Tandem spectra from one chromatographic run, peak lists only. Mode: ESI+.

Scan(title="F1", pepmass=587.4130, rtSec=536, peak_list=[
    (150.133, 9.9),
    (171.064, 12.1),
    (421.256, 24.7),
    (422.259, 19.0),
    (500.066, 10.1),
    (528.329, 10.8),
    (530.342, 15.9),
    (552.073, 10.0),
    (585.382, 11.6),
    (587.412, 100.0)
])

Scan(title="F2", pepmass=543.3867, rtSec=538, peak_list=[
    (109.109, 13.6),
    (133.108, 14.2),
    (192.018, 12.1),
    (283.262, 12.1),
    (284.291, 14.0),
    (285.289, 11.9),
    (287.146, 11.5),
    (351.188, 12.5),
    (378.301, 12.7),
    (543.387, 100.0)
])

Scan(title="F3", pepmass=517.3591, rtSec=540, peak_list=[
    (122.106, 10.2),
    (145.019, 15.2),
    (147.049, 10.2),
    (275.170, 16.1),
    (303.164, 12.5),
    (404.202, 11.8),
    (405.230, 11.3),
    (461.278, 10.6),
    (515.388, 100.0),
    (517.361, 36.2)
])

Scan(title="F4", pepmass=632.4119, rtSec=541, peak_list=[
    (269.099, 11.4),
    (290.135, 18.5),
    (301.210, 22.6),
    (308.145, 15.4),
    (317.249, 11.6),
    (332.219, 11.6),
    (460.266, 37.2),
    (520.292, 13.6),
    (572.390, 37.4),
    (632.414, 100.0)
])

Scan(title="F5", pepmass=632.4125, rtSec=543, peak_list=[
    (251.084, 9.8),
    (308.150, 14.1),
    (377.242, 12.3),
    (460.267, 18.8),
    (520.284, 13.6),
    (521.288, 11.3),
    (572.394, 30.6),
    (573.394, 9.5),
    (630.503, 13.5),
    (632.412, 100.0)
])

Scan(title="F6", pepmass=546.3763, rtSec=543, peak_list=[
    (85.086, 13.0),
    (233.213, 16.6),
    (308.145, 16.2),
    (322.133, 27.5),
    (377.234, 16.2),
    (434.247, 29.6),
    (476.784, 13.7),
    (543.295, 43.3),
    (543.380, 15.1),
    (546.372, 100.0)
])

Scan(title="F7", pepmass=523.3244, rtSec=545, peak_list=[
    (195.021, 12.7),
    (223.093, 12.7),
    (245.094, 12.5),
    (262.107, 12.9),
    (281.108, 13.5),
    (339.174, 12.5),
    (381.334, 13.5),
    (411.200, 33.8),
    (521.310, 13.1),
    (523.324, 100.0)
])

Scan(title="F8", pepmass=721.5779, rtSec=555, peak_list=[
    (165.054, 12.2),
    (184.074, 100.0),
    (185.076, 15.1),
    (186.125, 12.8),
    (359.256, 47.0),
    (361.273, 25.8),
    (364.262, 16.1),
    (487.126, 14.9),
    (718.445, 14.1),
    (721.569, 13.4)
])

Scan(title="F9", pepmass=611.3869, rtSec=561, peak_list=[
    (87.045, 32.9),
    (203.133, 16.9),
    (261.165, 24.5),
    (261.225, 16.0),
    (309.122, 17.1),
    (315.227, 17.4),
    (418.290, 16.7),
    (609.386, 24.8),
    (609.463, 18.1),
    (611.383, 100.0)
])

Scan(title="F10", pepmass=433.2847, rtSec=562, peak_list=[
    (188.107, 66.4),
    (202.124, 31.5),
    (203.116, 30.7),
    (214.124, 32.3),
    (216.135, 74.7),
    (231.148, 28.9),
    (349.192, 35.4),
    (375.205, 100.0),
    (417.257, 23.4),
    (433.280, 73.0)
])

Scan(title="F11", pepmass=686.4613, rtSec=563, peak_list=[
    (138.981, 18.2),
    (184.073, 32.6),
    (279.124, 100.0),
    (280.126, 18.4),
    (335.178, 24.4),
    (336.190, 17.9),
    (355.084, 17.5),
    (366.148, 18.2),
    (445.185, 77.7),
    (446.186, 22.5)
])

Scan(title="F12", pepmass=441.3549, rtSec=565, peak_list=[
    (121.106, 13.4),
    (125.027, 10.8),
    (195.019, 9.2),
    (233.040, 10.2),
    (244.074, 10.9),
    (249.184, 9.7),
    (258.147, 12.3),
    (314.243, 10.2),
    (368.281, 10.2),
    (441.357, 100.0)
])

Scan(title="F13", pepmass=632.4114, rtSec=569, peak_list=[
    (166.139, 21.6),
    (209.082, 54.1),
    (251.094, 33.3),
    (270.149, 29.2),
    (290.142, 27.1),
    (325.156, 26.0),
    (520.285, 26.0),
    (572.386, 25.7),
    (630.414, 28.4),
    (632.411, 100.0)
])

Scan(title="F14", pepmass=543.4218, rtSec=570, peak_list=[
    (139.078, 21.6),
    (183.068, 31.5),
    (240.121, 18.1),
    (256.264, 16.8),
    (257.271, 14.8),
    (258.133, 19.6),
    (259.138, 19.2),
    (297.169, 13.6),
    (523.526, 14.0),
    (543.421, 100.0)
])

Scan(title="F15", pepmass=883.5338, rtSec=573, peak_list=[
    (191.143, 11.7),
    (305.978, 10.9),
    (337.291, 11.4),
    (416.146, 15.0),
    (416.173, 13.6),
    (493.354, 10.9),
    (528.320, 12.6),
    (582.298, 11.4),
    (675.190, 11.1),
    (883.531, 100.0)
])

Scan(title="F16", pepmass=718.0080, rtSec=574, peak_list=[
    (162.906, 16.1),
    (166.126, 19.3),
    (175.131, 38.5),
    (184.074, 100.0),
    (186.126, 27.4),
    (233.175, 33.9),
    (463.316, 15.6),
    (487.332, 16.7),
    (552.362, 21.7),
    (716.427, 22.6)
])

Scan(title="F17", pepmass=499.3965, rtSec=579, peak_list=[
    (121.047, 13.9),
    (131.084, 13.9),
    (153.004, 13.4),
    (167.106, 13.2),
    (184.886, 14.4),
    (197.103, 14.8),
    (214.082, 13.9),
    (244.235, 13.2),
    (298.222, 13.9),
    (499.400, 100.0)
])

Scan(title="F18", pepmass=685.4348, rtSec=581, peak_list=[
    (176.071, 4.2),
    (183.210, 4.2),
    (219.225, 4.3),
    (293.162, 4.4),
    (374.202, 4.4),
    (387.320, 4.0),
    (552.329, 7.0),
    (642.643, 4.0),
    (662.600, 4.1),
    (685.437, 100.0)
])

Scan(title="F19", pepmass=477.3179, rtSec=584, peak_list=[
    (125.058, 8.8),
    (153.056, 37.5),
    (171.066, 12.9),
    (344.861, 9.5),
    (365.194, 34.7),
    (366.201, 31.8),
    (417.304, 18.7),
    (419.306, 10.9),
    (429.379, 9.0),
    (477.319, 100.0)
])

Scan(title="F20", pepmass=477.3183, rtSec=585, peak_list=[
    (153.056, 29.1),
    (211.070, 8.6),
    (223.104, 8.7),
    (253.073, 11.5),
    (277.007, 8.7),
    (341.282, 9.4),
    (365.193, 36.9),
    (417.294, 12.3),
    (437.425, 10.2),
    (477.317, 100.0)
])

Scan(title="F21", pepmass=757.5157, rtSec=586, peak_list=[
    (175.138, 32.3),
    (184.074, 100.0),
    (186.126, 19.5),
    (215.144, 39.4),
    (273.192, 17.7),
    (302.210, 13.9),
    (613.564, 14.7),
    (617.587, 15.9),
    (755.459, 15.5),
    (757.520, 34.5)
])

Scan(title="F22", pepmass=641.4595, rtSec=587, peak_list=[
    (223.102, 23.8),
    (234.151, 43.1),
    (244.134, 28.8),
    (262.144, 58.3),
    (278.140, 42.5),
    (280.152, 100.0),
    (298.165, 46.3),
    (299.164, 35.9),
    (477.316, 86.8),
    (478.322, 32.3)
])

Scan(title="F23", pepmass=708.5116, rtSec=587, peak_list=[
    (184.076, 56.8),
    (185.082, 19.5),
    (495.263, 18.4),
    (551.324, 51.6),
    (552.337, 31.4),
    (607.388, 100.0),
    (608.396, 35.9),
    (609.414, 22.1),
    (663.453, 50.4),
    (664.448, 25.6)
])

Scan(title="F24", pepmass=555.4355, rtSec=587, peak_list=[
    (190.123, 40.3),
    (197.081, 49.6),
    (208.133, 51.7),
    (234.113, 100.0),
    (236.127, 80.9),
    (252.122, 51.5),
    (254.139, 79.9),
    (303.154, 48.1),
    (386.231, 40.0),
    (498.356, 48.8)
])

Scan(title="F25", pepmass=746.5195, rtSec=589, peak_list=[
    (117.094, 62.5),
    (157.103, 63.6),
    (175.137, 60.3),
    (186.123, 100.0),
    (197.117, 58.2),
    (233.175, 54.3),
    (291.223, 69.5),
    (359.253, 65.8),
    (385.278, 61.4),
    (606.565, 53.8)
])

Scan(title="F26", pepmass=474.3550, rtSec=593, peak_list=[
    (134.942, 5.4),
    (149.026, 8.5),
    (150.028, 7.2),
    (195.066, 5.8),
    (250.106, 7.8),
    (361.195, 14.3),
    (362.227, 43.6),
    (363.232, 6.5),
    (471.332, 9.3),
    (474.353, 100.0)
])

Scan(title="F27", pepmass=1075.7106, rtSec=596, peak_list=[
    (299.008, 6.6),
    (299.286, 6.8),
    (328.182, 7.3),
    (413.264, 79.5),
    (414.269, 18.6),
    (415.274, 7.6),
    (685.435, 100.0),
    (686.437, 52.1),
    (687.446, 21.1),
    (689.458, 6.2)
])

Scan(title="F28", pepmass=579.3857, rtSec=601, peak_list=[
    (167.109, 12.7),
    (273.156, 11.9),
    (311.293, 11.4),
    (394.197, 11.2),
    (411.189, 11.9),
    (467.256, 22.6),
    (563.419, 12.7),
    (564.802, 11.7),
    (577.367, 22.6),
    (579.385, 100.0)
])

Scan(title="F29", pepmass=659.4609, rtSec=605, peak_list=[
    (439.205, 35.0),
    (495.266, 100.0),
    (495.318, 11.0),
    (547.333, 8.5),
    (551.330, 91.9),
    (552.329, 9.4),
    (577.458, 8.3),
    (599.434, 17.2),
    (607.391, 46.3),
    (659.460, 51.3)
])

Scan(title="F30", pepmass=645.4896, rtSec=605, peak_list=[
    (87.045, 8.6),
    (236.138, 9.7),
    (253.141, 16.6),
    (268.869, 9.1),
    (285.878, 9.4),
    (371.175, 16.7),
    (535.294, 8.7),
    (587.387, 13.5),
    (643.408, 9.3),
    (645.491, 100.0)
])

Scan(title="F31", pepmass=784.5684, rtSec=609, peak_list=[
    (117.090, 35.8),
    (124.089, 60.6),
    (175.133, 28.0),
    (184.074, 100.0),
    (233.175, 32.7),
    (641.577, 34.1),
    (643.596, 37.0),
    (664.458, 29.2),
    (781.546, 40.5),
    (782.569, 41.2)
])

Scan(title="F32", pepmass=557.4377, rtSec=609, peak_list=[
    (212.207, 2.5),
    (225.136, 2.4),
    (261.064, 2.8),
    (316.279, 2.1),
    (319.135, 2.2),
    (378.382, 2.4),
    (470.765, 2.7),
    (481.130, 2.5),
    (555.378, 2.4),
    (557.437, 100.0)
])

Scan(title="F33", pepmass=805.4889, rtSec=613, peak_list=[
    (415.174, 100.0),
    (416.177, 43.6),
    (471.238, 88.0),
    (527.301, 76.4),
    (528.303, 32.6),
    (529.302, 17.6),
    (563.222, 37.2),
    (581.232, 23.6),
    (675.353, 27.0),
    (731.418, 20.3)
])

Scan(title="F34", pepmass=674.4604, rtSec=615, peak_list=[
    (248.134, 19.8),
    (294.131, 42.2),
    (321.198, 17.5),
    (335.217, 33.7),
    (361.230, 18.4),
    (391.285, 28.3),
    (421.255, 22.8),
    (517.309, 19.4),
    (614.436, 17.5),
    (674.456, 100.0)
])

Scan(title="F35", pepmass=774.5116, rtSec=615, peak_list=[
    (131.034, 5.2),
    (184.069, 11.1),
    (250.133, 5.9),
    (446.271, 5.0),
    (714.491, 9.8),
    (715.483, 6.2),
    (715.518, 5.3),
    (771.494, 7.0),
    (772.492, 8.9),
    (774.512, 100.0)
])

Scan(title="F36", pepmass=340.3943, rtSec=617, peak_list=[
    (96.091, 10.6),
    (121.097, 11.9),
    (132.058, 8.9),
    (141.063, 10.4),
    (237.182, 10.6),
    (240.229, 9.4),
    (242.205, 12.5),
    (296.297, 15.6),
    (338.337, 15.2),
    (340.395, 100.0)
])

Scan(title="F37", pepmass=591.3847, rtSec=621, peak_list=[
    (149.062, 22.3),
    (211.061, 100.0),
    (310.311, 48.7),
    (311.320, 17.7),
    (378.285, 24.1),
    (419.244, 58.6),
    (479.260, 37.5),
    (531.362, 86.0),
    (532.367, 25.4),
    (591.387, 78.9)
])

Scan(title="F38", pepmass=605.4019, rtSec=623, peak_list=[
    (225.073, 29.9),
    (308.147, 17.5),
    (490.332, 18.7),
    (491.311, 15.5),
    (493.276, 21.7),
    (545.379, 16.5),
    (546.393, 16.3),
    (602.437, 20.7),
    (603.428, 30.9),
    (605.398, 100.0)
])

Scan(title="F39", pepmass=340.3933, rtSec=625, peak_list=[
    (95.084, 11.3),
    (128.104, 11.7),
    (189.126, 16.8),
    (233.225, 13.1),
    (245.181, 12.6),
    (279.171, 10.4),
    (280.006, 11.7),
    (296.291, 11.7),
    (338.342, 16.0),
    (340.393, 100.0)
])

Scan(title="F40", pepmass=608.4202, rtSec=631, peak_list=[
    (121.065, 26.4),
    (140.964, 25.6),
    (149.059, 34.7),
    (210.078, 52.3),
    (221.049, 37.9),
    (256.088, 26.7),
    (495.289, 29.2),
    (605.401, 61.7),
    (606.405, 66.4),
    (608.420, 100.0)
])

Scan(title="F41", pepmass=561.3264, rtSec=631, peak_list=[
    (150.182, 17.0),
    (151.010, 14.4),
    (344.943, 14.4),
    (357.065, 16.5),
    (359.172, 15.3),
    (394.876, 14.6),
    (519.387, 19.9),
    (559.378, 40.9),
    (559.514, 36.6),
    (561.325, 100.0)
])

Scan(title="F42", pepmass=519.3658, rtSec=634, peak_list=[
    (127.089, 11.3),
    (233.146, 8.9),
    (251.077, 8.8),
    (295.113, 10.1),
    (335.225, 8.5),
    (407.241, 31.1),
    (517.196, 8.5),
    (517.379, 21.0),
    (517.430, 11.4),
    (519.367, 100.0)
])

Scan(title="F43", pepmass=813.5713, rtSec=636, peak_list=[
    (87.046, 11.8),
    (115.076, 10.8),
    (157.123, 10.6),
    (175.133, 11.8),
    (261.181, 13.4),
    (273.186, 10.6),
    (535.270, 11.9),
    (537.286, 20.9),
    (636.480, 12.6),
    (813.569, 100.0)
])

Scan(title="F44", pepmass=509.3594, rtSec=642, peak_list=[
    (111.133, 15.5),
    (133.005, 15.5),
    (151.153, 15.9),
    (397.230, 43.9),
    (398.237, 22.3),
    (439.011, 14.6),
    (450.067, 14.6),
    (469.324, 18.6),
    (507.329, 19.8),
    (509.357, 100.0)
])

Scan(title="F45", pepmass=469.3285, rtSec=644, peak_list=[
    (105.065, 76.5),
    (137.886, 82.8),
    (156.167, 100.0),
    (171.014, 93.7),
    (174.011, 95.3),
    (371.213, 82.8),
    (425.816, 84.3),
    (433.199, 84.3),
    (453.362, 87.5),
    (467.328, 79.7)
])

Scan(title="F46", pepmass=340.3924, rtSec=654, peak_list=[
    (137.075, 8.1),
    (211.157, 7.7),
    (219.216, 13.2),
    (229.048, 6.5),
    (248.203, 8.1),
    (296.182, 11.6),
    (296.288, 8.3),
    (338.164, 7.0),
    (338.376, 6.0),
    (340.392, 100.0)
])

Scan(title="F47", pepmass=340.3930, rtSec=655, peak_list=[
    (51.931, 13.6),
    (93.073, 12.0),
    (135.083, 8.3),
    (168.930, 11.6),
    (213.907, 10.3),
    (239.081, 9.7),
    (253.131, 7.5),
    (296.298, 14.4),
    (298.311, 8.9),
    (340.395, 100.0)
])

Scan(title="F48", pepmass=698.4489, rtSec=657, peak_list=[
    (157.123, 52.4),
    (158.124, 57.1),
    (200.120, 71.4),
    (200.136, 80.2),
    (270.260, 59.5),
    (343.217, 100.0),
    (395.236, 49.2),
    (644.348, 61.1),
    (645.375, 50.0),
    (698.448, 82.5)
])

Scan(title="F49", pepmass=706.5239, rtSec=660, peak_list=[
    (156.093, 19.2),
    (229.079, 21.1),
    (229.139, 20.0),
    (306.134, 20.6),
    (335.222, 19.2),
    (595.409, 50.1),
    (595.468, 19.7),
    (663.457, 23.4),
    (703.504, 26.8),
    (706.527, 100.0)
])

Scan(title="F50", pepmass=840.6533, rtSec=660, peak_list=[
    (215.160, 24.0),
    (282.276, 19.2),
    (335.138, 20.8),
    (341.199, 32.5),
    (372.244, 19.9),
    (575.307, 19.6),
    (635.449, 19.6),
    (837.528, 28.1),
    (837.594, 23.3),
    (840.652, 100.0)
])

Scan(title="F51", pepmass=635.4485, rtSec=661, peak_list=[
    (366.187, 4.7),
    (366.213, 4.5),
    (482.540, 6.0),
    (521.315, 13.4),
    (523.324, 26.3),
    (524.329, 7.2),
    (563.482, 4.7),
    (632.504, 5.2),
    (633.434, 50.7),
    (635.450, 100.0)
])

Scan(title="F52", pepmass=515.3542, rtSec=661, peak_list=[
    (181.944, 17.2),
    (223.113, 11.6),
    (226.068, 11.0),
    (241.998, 12.0),
    (268.831, 12.0),
    (355.819, 10.6),
    (361.167, 13.8),
    (475.206, 14.0),
    (512.447, 10.6),
    (515.354, 100.0)
])

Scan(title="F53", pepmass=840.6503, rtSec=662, peak_list=[
    (117.093, 24.6),
    (203.124, 16.6),
    (214.154, 19.0),
    (252.272, 16.4),
    (436.235, 19.7),
    (664.619, 16.9),
    (682.630, 33.5),
    (774.444, 16.4),
    (838.635, 16.6),
    (840.647, 100.0)
])

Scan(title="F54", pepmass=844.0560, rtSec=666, peak_list=[
    (87.044, 23.1),
    (200.114, 25.0),
    (319.215, 23.9),
    (682.631, 31.0),
    (683.636, 19.3),
    (684.647, 19.7),
    (840.652, 100.0),
    (841.121, 24.5),
    (841.652, 57.9),
    (844.046, 50.5)
])

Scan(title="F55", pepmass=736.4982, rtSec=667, peak_list=[
    (200.967, 23.2),
    (221.084, 34.2),
    (239.090, 32.3),
    (241.098, 22.2),
    (298.111, 23.5),
    (732.514, 26.3),
    (733.481, 100.0),
    (733.980, 37.9),
    (734.506, 94.6),
    (736.500, 81.2)
])

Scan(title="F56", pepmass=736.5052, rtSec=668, peak_list=[
    (193.087, 44.7),
    (221.082, 17.3),
    (239.090, 46.6),
    (257.100, 16.6),
    (293.129, 13.9),
    (676.477, 20.6),
    (732.515, 21.0),
    (733.486, 55.3),
    (734.491, 46.2),
    (736.505, 100.0)
])

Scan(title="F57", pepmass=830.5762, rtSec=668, peak_list=[
    (200.124, 14.3),
    (265.163, 13.9),
    (334.181, 13.4),
    (522.381, 13.9),
    (524.346, 15.7),
    (559.517, 13.9),
    (662.805, 12.8),
    (770.551, 32.0),
    (828.567, 46.8),
    (830.575, 100.0)
])

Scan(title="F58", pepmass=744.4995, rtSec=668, peak_list=[
    (118.087, 79.3),
    (159.145, 79.3),
    (175.144, 76.9),
    (184.112, 82.9),
    (185.134, 79.3),
    (200.124, 89.1),
    (223.811, 76.9),
    (235.163, 87.8),
    (247.828, 76.9),
    (257.156, 100.0)
])

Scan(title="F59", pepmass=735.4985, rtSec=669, peak_list=[
    (132.988, 11.1),
    (184.070, 11.4),
    (193.088, 18.8),
    (239.090, 34.3),
    (257.106, 12.6),
    (731.523, 12.5),
    (732.526, 11.8),
    (733.482, 23.4),
    (733.983, 11.3),
    (735.500, 100.0)
])

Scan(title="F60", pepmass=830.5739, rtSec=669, peak_list=[
    (87.042, 21.6),
    (190.904, 17.1),
    (200.122, 27.3),
    (233.179, 15.9),
    (261.161, 14.3),
    (718.453, 18.5),
    (750.551, 20.7),
    (828.562, 31.8),
    (828.629, 22.6),
    (830.572, 100.0)
])

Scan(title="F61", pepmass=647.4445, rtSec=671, peak_list=[
    (165.053, 11.7),
    (190.124, 10.4),
    (211.060, 13.8),
    (229.070, 38.6),
    (286.148, 32.6),
    (304.152, 12.7),
    (423.208, 11.1),
    (535.316, 19.0),
    (536.331, 13.0),
    (647.447, 100.0)
])

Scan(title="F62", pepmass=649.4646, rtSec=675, peak_list=[
    (211.059, 12.1),
    (286.143, 20.3),
    (304.158, 15.3),
    (477.309, 14.1),
    (536.330, 11.3),
    (537.336, 22.2),
    (538.348, 12.4),
    (646.432, 10.7),
    (647.444, 78.2),
    (649.465, 100.0)
])

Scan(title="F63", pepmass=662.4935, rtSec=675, peak_list=[
    (117.088, 13.5),
    (167.093, 13.5),
    (203.129, 14.6),
    (225.035, 15.0),
    (231.846, 16.7),
    (282.817, 14.3),
    (284.802, 13.9),
    (550.366, 15.0),
    (608.405, 14.8),
    (662.496, 100.0)
])

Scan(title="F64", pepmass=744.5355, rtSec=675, peak_list=[
    (162.052, 14.1),
    (184.072, 18.1),
    (223.062, 13.3),
    (223.104, 13.3),
    (233.174, 13.5),
    (236.176, 17.9),
    (280.848, 14.8),
    (632.406, 24.9),
    (742.520, 26.8),
    (744.536, 100.0)
])

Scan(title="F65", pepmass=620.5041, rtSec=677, peak_list=[
    (174.090, 13.8),
    (202.120, 13.1),
    (217.141, 26.2),
    (250.885, 12.3),
    (273.219, 12.2),
    (604.473, 31.2),
    (605.489, 13.1),
    (617.412, 15.0),
    (618.424, 19.1),
    (620.506, 100.0)
])

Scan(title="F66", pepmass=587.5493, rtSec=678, peak_list=[
    (107.969, 9.8),
    (116.996, 8.9),
    (117.095, 9.7),
    (302.200, 8.9),
    (311.301, 9.7),
    (411.412, 9.1),
    (422.240, 12.1),
    (469.331, 10.9),
    (547.976, 10.4),
    (587.548, 100.0)
])

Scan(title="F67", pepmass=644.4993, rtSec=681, peak_list=[
    (193.048, 20.6),
    (195.064, 24.6),
    (211.059, 30.8),
    (213.078, 100.0),
    (216.920, 13.9),
    (231.088, 15.1),
    (391.284, 37.9),
    (392.281, 14.1),
    (535.327, 43.9),
    (640.899, 14.9)
])

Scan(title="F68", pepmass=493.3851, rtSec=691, peak_list=[
    (156.978, 14.0),
    (238.018, 11.5),
    (269.135, 35.1),
    (269.191, 12.8),
    (359.140, 11.7),
    (369.281, 14.6),
    (381.259, 38.7),
    (382.264, 17.4),
    (491.272, 11.7),
    (493.385, 100.0)
])

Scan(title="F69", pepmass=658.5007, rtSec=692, peak_list=[
    (225.076, 7.7),
    (432.234, 7.0),
    (477.309, 6.3),
    (544.363, 22.8),
    (545.367, 12.0),
    (546.379, 18.9),
    (549.337, 6.0),
    (656.486, 44.8),
    (656.575, 7.0),
    (658.501, 100.0)
])

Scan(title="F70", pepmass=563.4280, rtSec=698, peak_list=[
    (90.980, 25.7),
    (226.954, 24.3),
    (310.307, 27.1),
    (452.301, 23.1),
    (515.321, 31.4),
    (516.341, 27.9),
    (560.386, 20.7),
    (560.524, 25.0),
    (561.327, 100.0),
    (563.420, 57.9)
])

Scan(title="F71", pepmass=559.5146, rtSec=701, peak_list=[
    (90.975, 14.6),
    (168.071, 13.6),
    (230.066, 13.0),
    (238.951, 14.0),
    (357.150, 13.8),
    (456.121, 14.2),
    (513.418, 17.1),
    (515.315, 20.0),
    (557.484, 18.6),
    (559.516, 100.0)
])

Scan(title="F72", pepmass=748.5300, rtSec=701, peak_list=[
    (184.068, 18.4),
    (216.924, 17.2),
    (424.262, 16.0),
    (667.529, 20.7),
    (688.512, 23.4),
    (689.517, 21.0),
    (690.526, 14.2),
    (744.534, 16.2),
    (746.508, 14.2),
    (748.525, 100.0)
])

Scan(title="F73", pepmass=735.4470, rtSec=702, peak_list=[
    (173.123, 20.2),
    (226.951, 27.6),
    (242.285, 21.5),
    (259.128, 18.2),
    (305.251, 18.0),
    (542.936, 20.7),
    (575.415, 33.7),
    (733.479, 22.4),
    (733.514, 24.3),
    (735.450, 100.0)
])

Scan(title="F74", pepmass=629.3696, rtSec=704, peak_list=[
    (150.935, 14.4),
    (176.063, 13.4),
    (202.119, 14.6),
    (237.109, 15.1),
    (239.112, 13.7),
    (253.078, 16.8),
    (324.882, 15.1),
    (398.137, 15.6),
    (627.543, 18.7),
    (629.369, 100.0)
])

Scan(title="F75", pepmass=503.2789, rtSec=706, peak_list=[
    (135.009, 12.9),
    (163.007, 15.1),
    (197.075, 14.9),
    (226.950, 14.0),
    (319.163, 14.0),
    (341.204, 16.8),
    (501.329, 19.3),
    (501.376, 14.2),
    (501.422, 18.4),
    (503.280, 100.0)
])

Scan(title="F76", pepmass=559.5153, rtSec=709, peak_list=[
    (87.044, 18.3),
    (135.007, 18.3),
    (187.149, 19.1),
    (197.092, 16.3),
    (306.890, 16.0),
    (351.996, 17.1),
    (386.945, 16.5),
    (515.389, 16.8),
    (529.753, 17.8),
    (559.517, 100.0)
])

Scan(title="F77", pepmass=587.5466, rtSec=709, peak_list=[
    (97.108, 15.8),
    (137.103, 13.9),
    (190.940, 16.0),
    (284.806, 21.2),
    (495.056, 14.9),
    (520.796, 13.9),
    (570.552, 14.3),
    (585.338, 13.4),
    (585.521, 25.4),
    (587.547, 100.0)
])

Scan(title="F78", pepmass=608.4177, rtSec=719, peak_list=[
    (233.067, 11.0),
    (237.152, 10.8),
    (299.314, 10.6),
    (313.268, 9.9),
    (463.316, 11.8),
    (543.883, 12.0),
    (591.385, 13.1),
    (605.394, 13.7),
    (605.430, 16.5),
    (608.419, 100.0)
])

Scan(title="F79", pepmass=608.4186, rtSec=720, peak_list=[
    (88.051, 10.1),
    (184.892, 12.0),
    (216.968, 8.7),
    (269.169, 11.0),
    (388.252, 9.4),
    (431.132, 10.8),
    (589.385, 12.2),
    (606.418, 10.4),
    (606.459, 10.5),
    (608.421, 100.0)
])

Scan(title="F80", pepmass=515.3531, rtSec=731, peak_list=[
    (90.985, 16.6),
    (132.994, 18.8),
    (184.894, 18.2),
    (204.100, 19.0),
    (215.025, 19.0),
    (232.058, 18.0),
    (253.790, 17.2),
    (417.344, 16.9),
    (513.334, 34.3),
    (515.353, 100.0)
])

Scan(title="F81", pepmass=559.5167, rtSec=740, peak_list=[
    (165.101, 15.6),
    (191.031, 14.7),
    (235.920, 14.5),
    (311.301, 16.3),
    (330.391, 16.3),
    (443.182, 16.3),
    (500.997, 14.7),
    (502.600, 16.3),
    (557.490, 40.6),
    (559.512, 100.0)
])

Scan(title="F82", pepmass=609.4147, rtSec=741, peak_list=[
    (98.925, 9.7),
    (106.948, 9.6),
    (147.003, 10.2),
    (274.034, 11.5),
    (298.085, 10.5),
    (320.152, 10.9),
    (405.918, 10.9),
    (599.316, 9.2),
    (607.505, 10.7),
    (609.415, 100.0)
])

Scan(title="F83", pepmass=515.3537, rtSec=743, peak_list=[
    (177.022, 11.2),
    (283.265, 17.1),
    (284.276, 10.4),
    (295.161, 10.5),
    (342.713, 11.1),
    (359.288, 10.5),
    (404.977, 12.4),
    (473.270, 10.4),
    (513.440, 11.1),
    (515.356, 100.0)
])

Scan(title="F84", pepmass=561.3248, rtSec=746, peak_list=[
    (139.077, 12.9),
    (177.072, 17.0),
    (290.104, 12.9),
    (323.150, 13.5),
    (413.756, 16.1),
    (515.320, 17.6),
    (516.508, 13.1),
    (559.380, 56.2),
    (559.516, 100.0),
    (561.324, 45.8)
])

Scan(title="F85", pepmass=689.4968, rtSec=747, peak_list=[
    (216.923, 21.8),
    (401.222, 11.8),
    (424.988, 14.1),
    (463.184, 12.8),
    (467.244, 12.5),
    (467.347, 12.3),
    (577.367, 19.0),
    (578.369, 17.6),
    (687.443, 12.8),
    (689.495, 100.0)
])

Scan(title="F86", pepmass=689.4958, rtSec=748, peak_list=[
    (135.002, 10.5),
    (158.964, 11.7),
    (207.977, 11.2),
    (356.208, 10.8),
    (465.241, 12.6),
    (577.371, 22.5),
    (578.377, 19.0),
    (686.440, 21.4),
    (687.442, 10.8),
    (689.498, 100.0)
])

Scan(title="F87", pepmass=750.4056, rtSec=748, peak_list=[
    (173.118, 14.5),
    (226.908, 16.4),
    (242.291, 15.4),
    (243.943, 14.7),
    (283.118, 14.5),
    (292.122, 14.5),
    (592.608, 15.9),
    (709.375, 100.0),
    (710.382, 65.2),
    (711.383, 39.4)
])

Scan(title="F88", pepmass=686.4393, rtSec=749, peak_list=[
    (229.139, 46.2),
    (257.067, 91.0),
    (258.159, 88.9),
    (295.128, 43.4),
    (314.133, 47.6),
    (316.696, 49.6),
    (382.356, 43.4),
    (417.997, 44.8),
    (526.655, 46.9),
    (686.444, 100.0)
])

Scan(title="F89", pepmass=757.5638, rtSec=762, peak_list=[
    (184.072, 15.8),
    (203.129, 12.0),
    (216.922, 33.0),
    (247.830, 11.2),
    (259.918, 12.0),
    (287.971, 12.1),
    (341.164, 11.8),
    (417.247, 14.4),
    (475.279, 12.5),
    (757.566, 100.0)
])

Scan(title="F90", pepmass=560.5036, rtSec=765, peak_list=[
    (111.051, 17.3),
    (148.991, 24.2),
    (158.965, 27.9),
    (196.992, 17.3),
    (253.100, 19.2),
    (282.276, 17.8),
    (515.318, 19.2),
    (524.815, 18.6),
    (537.357, 18.6),
    (560.509, 100.0)
])

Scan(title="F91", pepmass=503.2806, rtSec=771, peak_list=[
    (90.998, 18.6),
    (303.147, 18.1),
    (321.141, 15.0),
    (399.234, 20.0),
    (408.902, 16.9),
    (437.200, 18.1),
    (457.276, 29.2),
    (501.344, 16.9),
    (501.471, 19.1),
    (503.280, 100.0)
])

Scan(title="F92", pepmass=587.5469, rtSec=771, peak_list=[
    (158.965, 21.2),
    (176.070, 14.7),
    (216.930, 21.9),
    (231.117, 17.2),
    (243.282, 14.0),
    (370.783, 14.0),
    (416.235, 16.1),
    (585.438, 17.7),
    (585.475, 15.6),
    (587.547, 100.0)
])

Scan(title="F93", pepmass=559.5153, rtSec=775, peak_list=[
    (90.977, 12.8),
    (158.957, 12.5),
    (222.143, 12.1),
    (226.948, 15.7),
    (432.181, 13.0),
    (435.170, 15.5),
    (443.696, 12.3),
    (557.306, 20.9),
    (557.498, 16.7),
    (559.519, 100.0)
])

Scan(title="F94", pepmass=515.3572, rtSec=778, peak_list=[
    (143.015, 19.1),
    (143.043, 16.3),
    (158.963, 21.9),
    (189.126, 13.8),
    (213.111, 15.7),
    (311.300, 15.1),
    (336.802, 16.3),
    (513.365, 16.3),
    (513.508, 28.8),
    (515.355, 100.0)
])

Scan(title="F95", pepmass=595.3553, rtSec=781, peak_list=[
    (164.045, 14.0),
    (216.921, 14.9),
    (384.272, 14.4),
    (537.397, 100.0),
    (538.405, 18.8),
    (539.396, 15.5),
    (559.864, 14.9),
    (593.345, 18.4),
    (593.378, 16.4),
    (593.684, 13.1)
])

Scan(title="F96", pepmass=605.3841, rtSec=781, peak_list=[
    (176.071, 20.3),
    (234.892, 12.4),
    (400.916, 11.8),
    (451.410, 16.2),
    (466.480, 15.5),
    (537.397, 100.0),
    (538.400, 53.1),
    (540.394, 13.1),
    (563.411, 13.5),
    (603.410, 32.3)
])

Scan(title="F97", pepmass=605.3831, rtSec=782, peak_list=[
    (150.977, 8.5),
    (280.233, 8.5),
    (351.233, 7.6),
    (537.395, 100.0),
    (538.400, 37.2),
    (539.404, 10.8),
    (569.316, 6.8),
    (603.413, 32.8),
    (603.490, 8.4),
    (605.384, 9.1)
])

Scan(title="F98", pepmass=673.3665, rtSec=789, peak_list=[
    (87.050, 9.1),
    (203.132, 9.2),
    (216.925, 9.1),
    (226.950, 8.6),
    (255.226, 7.7),
    (537.393, 100.0),
    (538.393, 35.3),
    (539.397, 12.2),
    (641.418, 8.6),
    (670.651, 9.9)
])

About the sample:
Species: Mus musculus
Acquired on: maXis
Preparation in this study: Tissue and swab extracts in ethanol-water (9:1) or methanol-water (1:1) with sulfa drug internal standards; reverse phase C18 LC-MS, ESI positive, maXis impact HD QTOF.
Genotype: germ free
Method: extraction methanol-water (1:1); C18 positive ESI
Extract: methanol-water (1:1)
Sex: female
Health: healthy
Dataset: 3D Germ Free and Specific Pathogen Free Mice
